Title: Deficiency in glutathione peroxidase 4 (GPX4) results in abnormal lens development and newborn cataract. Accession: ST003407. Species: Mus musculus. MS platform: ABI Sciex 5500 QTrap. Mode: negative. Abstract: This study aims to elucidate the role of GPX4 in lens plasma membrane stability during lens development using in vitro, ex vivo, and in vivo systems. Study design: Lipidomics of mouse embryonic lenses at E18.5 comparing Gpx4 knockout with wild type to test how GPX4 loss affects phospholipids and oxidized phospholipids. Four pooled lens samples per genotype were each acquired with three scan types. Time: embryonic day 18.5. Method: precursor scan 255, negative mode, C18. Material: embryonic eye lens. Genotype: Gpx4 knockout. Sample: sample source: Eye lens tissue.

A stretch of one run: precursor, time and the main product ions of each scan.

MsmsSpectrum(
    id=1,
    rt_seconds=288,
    mass=[540.34,530.86,524.08,509.25,489.67,480.30,452.12,444.20,418.85,409.73,400.56,393.27,378.57,371.83,358.66],
    y=[100,2,2,2,3,25,7,10,4,2,3,6,1,1,4]
)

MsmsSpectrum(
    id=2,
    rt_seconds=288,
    mass=[564.60,540.28,531.30,491.15,480.28,452.21,444.38,422.86,409.00,392.72,320.31],
    y=[3,100,1,6,36,5,4,1,3,4,2]
)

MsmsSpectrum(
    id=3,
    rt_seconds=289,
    mass=[944.00,584.50,540.26,530.57,524.67,486.33,480.19,452.38,444.48,399.90,392.82,358.88,342.33,321.88],
    y=[2,1,100,2,1,3,34,7,5,6,4,3,1,3]
)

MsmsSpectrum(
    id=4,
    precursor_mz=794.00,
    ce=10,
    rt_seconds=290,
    mass=[793.85,773.87,753.92,748.34,649.99,633.94,590.06,570.04,509.94,494.04,483.90,480.25,457.94,453.90,416.93,314.95,310.11,299.22],
    y=[11,7,4,6,3,4,3,5,3,4,3,16,4,3,4,4,5,100]
)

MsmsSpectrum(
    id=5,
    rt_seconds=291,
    mass=[596.24,540.40,524.10,490.85,480.38,452.15,444.38,423.75,401.39,392.65,358.81],
    y=[2,100,3,1,16,12,4,3,3,5,2]
)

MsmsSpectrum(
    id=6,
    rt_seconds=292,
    mass=[567.00,555.50,540.28,530.25,490.93,480.26,464.00,452.07,444.33,419.24,401.25,391.56,385.80,364.91,335.00],
    y=[2,1,100,1,4,14,1,14,4,2,4,7,2,1,1]
)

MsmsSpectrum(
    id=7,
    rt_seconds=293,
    mass=[593.00,564.40,540.35,524.71,517.00,491.38,480.17,452.14,444.87,437.22,428.00,423.11,399.62,391.33,358.82,339.00],
    y=[1,4,100,1,2,2,13,8,6,2,2,1,4,8,4,1]
)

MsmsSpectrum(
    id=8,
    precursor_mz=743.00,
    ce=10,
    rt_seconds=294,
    mass=[742.92,722.89,702.89,682.87,662.94,642.93,582.95,562.93,558.94,538.97,528.88,518.95,498.89,478.90,459.00,426.95,418.92,380.95],
    y=[100,29,39,24,31,28,27,29,36,30,24,25,35,36,25,22,27,22]
)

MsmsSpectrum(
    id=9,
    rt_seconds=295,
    mass=[618.84,585.92,540.26,524.29,490.43,480.22,474.00,452.13,444.14,418.79,405.40,399.70,392.88,360.25,341.00,334.22,317.75,302.82],
    y=[4,2,100,1,2,27,1,13,13,2,1,2,10,3,1,1,2,1]
)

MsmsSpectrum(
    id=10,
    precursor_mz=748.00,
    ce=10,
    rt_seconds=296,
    mass=[748.26,747.87,727.89,709.92,708.15,707.97,563.95,539.88,523.94,503.92,444.95,434.96,390.96,389.92,388.94,311.04,300.15,299.16],
    y=[64,50,23,22,24,30,31,26,36,23,25,23,29,23,24,21,44,100]
)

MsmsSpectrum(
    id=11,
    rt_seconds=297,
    mass=[794.50,619.22,575.50,540.38,531.79,524.30,490.81,480.27,464.43,452.16,444.27,426.05,418.12,393.11,379.29,359.00,342.17,322.60],
    y=[4,20,4,100,9,12,15,37,2,18,20,5,2,6,2,2,3,2]
)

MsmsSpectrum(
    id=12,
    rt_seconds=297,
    mass=[619.05,580.00,548.38,540.41,531.80,507.38,490.73,480.35,452.22,444.71,423.00,410.60,403.10,398.57,391.70,358.84,343.75,321.17],
    y=[3,9,7,100,9,6,9,42,23,19,7,3,3,2,15,13,3,5]
)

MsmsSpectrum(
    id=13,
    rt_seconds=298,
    mass=[663.50,619.34,540.32,524.47,490.81,480.27,452.25,444.54,423.26,418.88,406.76,399.78,392.25,383.75,362.00,358.81,336.00,322.71],
    y=[4,14,100,5,8,18,22,14,2,1,1,7,1,3,3,4,12,3]
)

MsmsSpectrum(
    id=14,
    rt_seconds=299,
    mass=[619.19,540.32,528.43,524.15,511.29,490.32,480.28,452.13,444.58,427.18,423.00,407.50,400.58,393.07,386.92,358.71,340.13,321.46],
    y=[6,100,4,5,4,6,27,35,10,2,2,4,3,4,3,7,3,4]
)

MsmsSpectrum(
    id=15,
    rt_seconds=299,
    mass=[793.53,619.12,552.67,540.33,531.90,524.63,491.00,480.16,452.23,444.69,423.42,419.00,411.40,404.63,400.67,369.78,353.67,340.00],
    y=[2,2,1,100,2,6,5,23,21,6,2,2,1,2,6,1,1,2]
)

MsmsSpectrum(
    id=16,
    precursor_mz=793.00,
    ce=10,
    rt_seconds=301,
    mass=[792.86,772.82,732.89,692.90,672.93,668.89,652.89,612.93,588.92,579.00,568.92,564.91,542.95,508.89,485.05,475.02,431.00,325.04],
    y=[100,49,91,61,50,62,42,69,49,53,55,59,47,57,42,42,49,36]
)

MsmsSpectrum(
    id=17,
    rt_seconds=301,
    mass=[655.57,619.26,613.50,587.00,540.44,531.33,524.36,490.53,480.32,452.22,444.87,423.65,417.75,359.92,339.29,319.14],
    y=[1,2,1,1,100,2,3,4,58,62,6,3,2,6,7,1]
)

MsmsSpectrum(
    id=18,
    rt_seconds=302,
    mass=[628.50,585.40,555.38,540.32,530.36,490.60,480.43,452.26,444.26,427.64,422.93,398.93,393.06,383.15,358.78,341.00,314.12,302.00],
    y=[2,2,4,100,2,5,21,26,8,1,2,3,3,1,6,2,3,1]
)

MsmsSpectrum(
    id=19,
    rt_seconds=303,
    mass=[646.50,594.00,540.48,531.20,520.00,500.75,491.19,480.26,452.23,444.15,427.64,423.34,418.75,399.78,390.47,359.00,333.25,322.27],
    y=[3,2,100,2,1,2,4,22,77,8,1,5,2,1,1,7,2,1]
)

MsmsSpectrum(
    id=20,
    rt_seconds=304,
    mass=[794.07,664.46,618.86,581.00,540.37,531.60,524.50,490.18,480.28,452.30,444.17,423.26,403.40,382.60,364.90,358.94,338.85,304.36],
    y=[1,2,2,3,100,1,1,5,19,72,8,13,2,1,2,1,6,2]
)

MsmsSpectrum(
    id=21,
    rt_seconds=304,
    mass=[540.39,533.18,524.62,490.25,480.32,452.13,444.92,423.14,416.56,358.92,339.61,322.70],
    y=[100,2,1,3,32,51,4,9,2,2,3,2]
)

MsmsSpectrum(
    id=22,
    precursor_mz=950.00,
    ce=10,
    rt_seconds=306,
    mass=[949.75,929.93,889.89,823.79,766.00,705.90,665.91,600.00,569.99,498.09,473.22,469.98,429.05,392.99,367.96,352.99,299.19,172.14],
    y=[53,89,30,36,42,53,36,34,67,30,51,32,62,31,31,58,100,45]
)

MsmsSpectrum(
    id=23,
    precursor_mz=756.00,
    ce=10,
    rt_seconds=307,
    mass=[756.14,755.86,737.95,735.89,715.83,675.94,583.21,575.97,571.96,532.97,506.90,503.91,438.99,392.18,389.10,382.95,320.30,299.24],
    y=[100,15,16,17,12,16,75,14,15,15,11,12,15,16,11,12,13,53]
)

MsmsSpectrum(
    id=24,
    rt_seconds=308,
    mass=[601.00,540.36,529.40,480.21,465.00,452.15,444.91,440.00,427.57,405.18,398.62,383.36,370.91,365.36,359.16,322.92,315.25],
    y=[1,100,1,53,4,26,3,2,1,2,6,2,5,2,3,3,1]
)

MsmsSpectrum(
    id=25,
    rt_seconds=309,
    mass=[665.00,565.90,540.25,480.44,472.86,464.00,452.32,427.33,406.00,391.88,378.40,359.18,319.48,314.88],
    y=[2,2,100,27,1,2,5,2,4,3,1,2,2,2]
)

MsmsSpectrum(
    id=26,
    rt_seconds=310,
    mass=[711.00,554.00,540.26,531.00,521.00,480.19,452.15,444.83,428.43,423.33,404.70,387.40,358.92,338.36,322.58,315.00,302.50],
    y=[3,1,100,1,1,38,16,1,1,2,2,3,1,3,7,3,2]
)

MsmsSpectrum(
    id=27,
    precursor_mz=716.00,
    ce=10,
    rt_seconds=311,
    mass=[716.33,695.91,675.85,670.24,653.30,635.92,551.96,531.88,501.25,491.91,367.08,362.24,308.20,304.17,300.70,300.20,299.60,299.20],
    y=[7,6,7,5,7,7,3,10,21,4,4,4,4,3,4,42,10,100]
)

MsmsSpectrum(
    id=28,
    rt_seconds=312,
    mass=[752.83,640.43,619.00,540.38,515.50,505.00,480.40,465.76,452.43,438.00,426.89,419.81,403.50,364.73,358.91,320.00,314.36,302.82],
    y=[2,3,3,100,6,2,45,7,15,4,5,4,3,12,3,2,5,3]
)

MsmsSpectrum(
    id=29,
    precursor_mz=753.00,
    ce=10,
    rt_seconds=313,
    mass=[752.95,732.91,692.90,685.23,672.84,576.93,572.99,566.94,548.92,528.90,484.96,469.00,458.97,453.01,413.05,397.04,300.10,299.23],
    y=[100,32,30,42,26,24,21,20,21,33,19,19,22,22,24,18,24,61]
)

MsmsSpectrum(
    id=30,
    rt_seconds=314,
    mass=[540.24,531.13,491.33,480.03,470.50,462.75,452.39,445.00,414.50,398.95,378.76,372.29,358.83,341.30],
    y=[100,3,1,19,2,2,18,3,2,18,4,3,12,5]
)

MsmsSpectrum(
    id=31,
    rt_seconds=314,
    mass=[670.71,644.25,619.00,575.00,540.46,480.35,469.12,451.95,427.89,419.00,408.60,399.21,391.56,383.67,379.00,359.40,343.33,322.84],
    y=[9,6,4,8,100,31,9,16,3,8,7,23,7,7,6,17,3,13]
)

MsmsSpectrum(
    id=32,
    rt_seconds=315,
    mass=[732.88,619.07,607.57,600.92,597.50,552.00,540.31,532.40,524.60,491.25,480.36,475.25,426.75,418.85,402.90,372.57,359.12,321.10],
    y=[9,4,4,4,3,11,100,3,5,13,32,7,7,4,7,8,29,7]
)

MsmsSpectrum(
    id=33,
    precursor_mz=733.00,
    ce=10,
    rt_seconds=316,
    mass=[732.88,712.86,692.89,672.89,612.91,592.87,588.95,568.97,540.95,528.97,508.91,500.90,490.90,488.89,464.92,404.99,369.07,326.96],
    y=[100,27,53,33,25,21,29,26,17,18,27,39,17,29,17,17,25,21]
)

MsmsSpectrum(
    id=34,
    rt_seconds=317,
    mass=[798.60,690.18,553.50,540.36,531.82,512.00,485.67,480.30,452.71,448.25,441.40,428.64,410.20,404.14,368.50,359.00,340.24,322.94],
    y=[4,7,4,100,7,3,34,38,4,7,9,4,3,10,1,11,5,28]
)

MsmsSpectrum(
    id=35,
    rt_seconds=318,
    mass=[728.00,693.62,663.82,619.00,593.57,540.31,527.18,520.40,486.00,480.25,446.36,425.67,411.00,404.89,378.33,358.62,333.50,322.69],
    y=[6,5,4,10,4,100,4,6,6,10,6,5,4,5,6,9,7,6]
)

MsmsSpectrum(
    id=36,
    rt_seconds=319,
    mass=[635.43,606.10,593.00,540.25,532.00,503.25,480.13,474.57,436.75,427.92,404.38,399.00,379.75,367.75,359.40,340.89,327.00,302.00],
    y=[4,6,7,100,5,3,26,4,3,4,4,7,6,4,5,14,7,3]
)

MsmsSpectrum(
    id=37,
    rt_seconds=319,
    mass=[715.83,664.29,652.00,580.00,560.50,540.44,480.23,470.88,462.80,452.12,444.73,362.50,341.70,301.94],
    y=[16,2,15,3,1,100,42,4,3,37,12,4,29,18]
)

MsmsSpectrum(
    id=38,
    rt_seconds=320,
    mass=[620.80,595.18,540.30,502.75,480.14,470.64,461.25,452.64,447.40,429.13,419.12,398.25,389.00,382.43,358.96,343.90,339.24,315.00],
    y=[5,11,100,9,29,6,9,11,7,30,7,17,28,11,41,20,8,28]
)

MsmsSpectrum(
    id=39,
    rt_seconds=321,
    mass=[664.78,540.28,502.40,490.50,481.00,452.00,443.88,423.40,418.50,405.83,391.00,374.25,351.31,339.07,335.31,322.06],
    y=[9,100,8,8,38,15,30,8,29,12,20,29,18,30,18,49]
)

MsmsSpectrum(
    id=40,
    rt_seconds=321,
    mass=[609.00,564.88,559.29,540.43,532.18,480.31,452.89,404.71,398.00,379.00,368.60,362.86,358.41,354.57,341.40,320.65,317.53],
    y=[15,8,4,100,13,53,9,4,15,38,15,15,51,14,8,20,46]
)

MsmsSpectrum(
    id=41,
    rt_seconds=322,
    mass=[540.31,532.21,525.40,520.50,507.57,480.46,442.62,430.90,424.20,404.67,399.00,359.03,351.26,342.60,340.00,322.08],
    y=[100,14,9,2,17,26,20,15,6,21,6,37,10,60,6,44]
)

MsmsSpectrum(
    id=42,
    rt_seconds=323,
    mass=[664.75,628.50,619.35,574.20,540.36,529.77,513.00,501.43,490.25,480.15,453.00,427.00,402.57,386.00,359.07,340.76,322.00,313.45],
    y=[15,3,27,5,100,30,33,14,22,33,21,11,69,18,53,44,16,38]
)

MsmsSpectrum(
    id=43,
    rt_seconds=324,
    mass=[799.92,692.40,665.00,619.22,540.51,466.00,451.76,441.00,425.00,417.00,398.00,392.33,362.75,358.71,342.69,335.50,320.89,302.15],
    y=[8,5,9,12,100,9,15,8,18,10,9,12,14,28,12,16,16,9]
)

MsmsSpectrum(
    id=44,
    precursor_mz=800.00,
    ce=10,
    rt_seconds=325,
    mass=[799.88,679.91,615.94,612.22,609.98,566.95,535.91,534.03,515.86,496.00,487.89,483.88,427.02,422.96,380.99,376.90,372.51,305.16],
    y=[100,33,28,32,26,37,43,36,34,31,44,29,28,39,34,34,34,51]
)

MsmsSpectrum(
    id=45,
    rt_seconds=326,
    mass=[664.85,560.85,555.75,540.58,484.00,463.50,451.75,446.00,429.15,421.69,386.91,372.00,362.33,359.00,340.83,321.28,314.20],
    y=[9,9,14,100,7,7,12,21,20,41,32,16,25,52,93,73,7]
)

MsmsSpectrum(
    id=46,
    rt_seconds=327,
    mass=[635.20,619.50,600.25,540.22,511.50,489.18,480.08,451.29,444.18,431.00,421.00,406.64,388.71,378.86,358.80,338.00,321.14,314.88],
    y=[8,16,30,82,16,20,18,12,40,54,18,58,6,22,16,30,100,12]
)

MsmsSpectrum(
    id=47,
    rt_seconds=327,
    mass=[664.00,600.11,540.22,531.42,487.64,480.16,475.00,450.68,445.21,410.89,404.00,398.25,393.25,385.40,373.40,358.74,343.75,322.00],
    y=[20,22,100,27,17,82,35,63,25,52,73,13,25,20,10,42,25,30]
)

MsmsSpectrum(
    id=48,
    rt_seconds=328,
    mass=[707.00,540.20,512.50,491.75,480.64,440.50,431.80,425.40,412.00,358.95,320.00,314.50],
    y=[15,68,3,27,56,7,59,10,15,100,41,44]
)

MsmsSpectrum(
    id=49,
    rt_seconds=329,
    mass=[704.00,645.88,540.41,509.82,490.29,479.86,427.15,397.86,385.14,370.91,358.80,339.30,323.67,302.43],
    y=[13,20,100,14,4,23,31,18,24,58,28,15,11,14]
)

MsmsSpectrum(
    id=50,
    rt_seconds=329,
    mass=[649.57,601.71,540.24,532.50,494.71,484.75,480.15,461.57,456.00,452.67,419.57,403.40,374.90,362.75,358.74,314.64],
    y=[25,30,100,30,8,40,25,25,30,62,25,65,85,20,32,35]
)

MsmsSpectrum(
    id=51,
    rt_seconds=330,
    mass=[678.00,659.85,635.00,616.29,552.00,540.46,532.07,479.33,439.46,427.80,378.15,368.50,359.21,323.00,318.36],
    y=[16,5,23,26,13,100,24,15,16,4,5,18,20,11,21]
)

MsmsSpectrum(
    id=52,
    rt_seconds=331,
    mass=[649.00,540.58,480.22,453.40,444.50,440.00,422.23,419.10,399.00,383.14,359.23,340.00,321.29,314.43,303.00],
    y=[17,74,90,9,3,6,31,10,26,100,19,23,4,14,34]
)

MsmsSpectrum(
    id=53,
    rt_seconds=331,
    mass=[694.00,671.40,569.25,540.34,523.15,480.40,457.18,451.67,431.00,424.00,387.57,379.00,359.21,342.75,339.06,322.32,314.71],
    y=[17,9,12,100,7,32,23,14,13,43,14,17,46,23,26,16,4]
)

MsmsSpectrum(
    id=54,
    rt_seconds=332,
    mass=[862.76,540.69,531.43,512.80,480.83,462.43,447.00,427.18,378.56,362.87,358.85,346.75,343.33,334.71,322.90,315.40,302.69],
    y=[18,100,26,26,46,26,23,26,15,67,33,21,13,8,59,31,36]
)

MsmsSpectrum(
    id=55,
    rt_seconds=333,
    mass=[540.22,533.88,516.00,462.00,452.60,447.25,430.12,419.40,412.64,408.00,400.50,383.00,377.20,358.86,346.60,341.17,321.00,301.15],
    y=[83,67,43,20,18,65,15,18,12,30,35,30,20,100,38,55,15,12]
)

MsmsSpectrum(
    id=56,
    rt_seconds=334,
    mass=[857.43,838.00,692.40,576.20,540.18,529.00,468.43,452.55,446.25,435.91,432.00,407.00,397.57,385.50,377.80,359.10,341.88,321.59],
    y=[27,32,16,11,100,11,27,46,41,38,16,24,27,11,11,86,76,35]
)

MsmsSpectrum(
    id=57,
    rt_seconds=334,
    mass=[704.60,694.50,555.75,540.08,532.15,491.56,479.69,461.50,438.00,425.00,399.50,388.75,382.64,369.71,358.92,320.00,314.24,301.17],
    y=[17,11,69,100,31,17,39,58,25,25,6,67,39,33,25,36,19,39]
)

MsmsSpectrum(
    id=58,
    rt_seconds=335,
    mass=[558.00,540.44,514.50,480.12,444.88,435.57,418.71,383.64,380.00,371.67,358.71,333.75],
    y=[18,75,31,12,37,20,47,31,16,27,100,49]
)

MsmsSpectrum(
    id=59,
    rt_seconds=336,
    mass=[720.76,696.60,540.35,500.00,480.43,464.40,452.36,443.60,407.00,401.22,397.75,385.14,382.00,358.50,341.25,336.00,321.17],
    y=[9,8,100,11,14,9,6,21,15,9,2,9,15,62,12,15,40]
)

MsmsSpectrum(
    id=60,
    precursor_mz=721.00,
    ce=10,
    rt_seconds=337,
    mass=[720.89,700.91,680.90,660.89,640.84,600.90,576.87,556.93,536.88,496.92,476.95,470.99,456.92,436.98,433.02,428.99,408.99,305.03],
    y=[100,62,24,29,43,32,30,23,26,49,38,24,29,24,34,23,32,31]
)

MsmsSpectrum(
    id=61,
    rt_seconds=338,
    mass=[785.50,684.60,574.25,540.62,532.50,515.40,468.00,452.79,447.50,438.00,424.75,379.33,360.43,357.27,348.00,340.78,320.64,303.00],
    y=[8,10,7,100,16,23,20,23,9,7,12,7,16,21,7,25,4,7]
)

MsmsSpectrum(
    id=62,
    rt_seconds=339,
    mass=[668.00,580.88,540.50,531.15,512.71,488.36,481.75,462.60,451.88,446.75,443.44,418.00,402.33,355.40,342.70,339.22,320.29,301.85],
    y=[10,33,69,12,7,12,43,14,33,19,10,19,17,17,100,24,45,48]
)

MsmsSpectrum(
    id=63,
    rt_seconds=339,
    mass=[680.50,656.86,540.84,532.00,513.50,505.00,453.36,423.00,418.88,406.00,385.64,370.50,359.22,342.00,326.00,301.67],
    y=[27,27,45,20,55,9,100,41,14,27,11,14,80,9,18,27]
)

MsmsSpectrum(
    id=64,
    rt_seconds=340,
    mass=[566.44,540.33,519.85,480.20,474.45,461.33,438.36,422.33,418.71,408.86,398.00,375.00,358.29,344.00,339.31,320.00,314.00,302.12],
    y=[54,100,10,42,17,42,10,10,19,25,29,31,42,8,29,17,33,12]
)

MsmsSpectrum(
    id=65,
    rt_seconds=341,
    mass=[624.60,540.02,491.00,456.50,451.00,444.29,439.15,427.10,418.29,366.40,359.44,342.32,324.00,318.22,301.75],
    y=[5,100,5,12,18,2,4,20,2,11,16,25,7,6,8]
)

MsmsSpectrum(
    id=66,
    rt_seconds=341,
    mass=[917.18,623.50,540.38,532.36,492.29,480.11,421.17,403.83,398.71,368.75,362.00,358.87,339.40,301.12],
    y=[14,6,31,7,17,47,31,31,8,11,6,100,17,19]
)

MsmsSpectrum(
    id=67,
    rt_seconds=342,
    mass=[767.57,695.29,687.00,674.29,540.94,520.60,447.50,419.12,404.00,382.40,358.34,353.18,319.25],
    y=[19,12,29,6,44,13,33,38,8,15,100,19,15]
)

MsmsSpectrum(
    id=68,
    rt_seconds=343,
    mass=[621.50,540.15,530.33,520.64,480.76,464.25,441.33,419.13,403.65,399.95,386.40,370.86,362.60,358.75,342.88,338.78,322.60,304.00],
    y=[46,14,100,14,20,43,40,66,26,97,51,69,34,66,57,49,51,23]
)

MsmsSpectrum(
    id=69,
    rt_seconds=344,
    mass=[737.14,628.50,574.24,540.10,534.20,489.43,472.12,465.40,457.29,451.86,438.29,419.00,375.67,358.62,354.15,339.93,335.31,302.38],
    y=[35,32,50,82,12,29,59,24,18,41,18,79,94,50,29,100,41,29]
)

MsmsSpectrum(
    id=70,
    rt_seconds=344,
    mass=[635.40,540.53,532.19,511.54,490.93,483.00,462.89,453.68,445.88,438.75,427.40,378.65,368.50,359.09,338.00,327.50,318.93,302.50],
    y=[12,100,27,94,78,18,14,59,37,16,14,63,33,53,45,8,20,22]
)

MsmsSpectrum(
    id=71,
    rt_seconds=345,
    mass=[667.00,611.25,598.62,589.31,566.75,540.19,513.43,497.40,480.25,459.60,439.00,434.00,419.43,408.27,402.50,387.45,377.57,340.33],
    y=[35,14,10,13,8,100,22,6,15,12,6,8,11,17,10,31,10,42]
)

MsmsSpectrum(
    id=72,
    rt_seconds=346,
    mass=[649.60,614.60,561.64,540.62,532.60,481.60,465.57,445.57,430.00,417.31,403.67,390.20,374.88,364.43,355.56,342.71,336.00,322.76],
    y=[9,18,8,36,80,9,38,15,6,21,100,15,21,15,50,33,6,48]
)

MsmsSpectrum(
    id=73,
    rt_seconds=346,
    mass=[824.36,743.80,580.30,540.18,533.00,514.90,481.60,450.15,417.25,406.17,399.33,369.50,358.65,324.00,314.60,301.10],
    y=[14,11,29,37,11,54,51,14,46,51,57,17,100,51,20,46]
)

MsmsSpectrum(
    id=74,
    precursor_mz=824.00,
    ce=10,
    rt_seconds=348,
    mass=[823.87,803.86,703.96,696.00,660.10,639.86,619.85,599.87,579.93,567.94,559.96,523.88,497.93,482.97,478.95,423.97,317.06,306.96],
    y=[100,100,51,36,60,37,38,45,88,37,53,39,46,34,39,36,45,38]
)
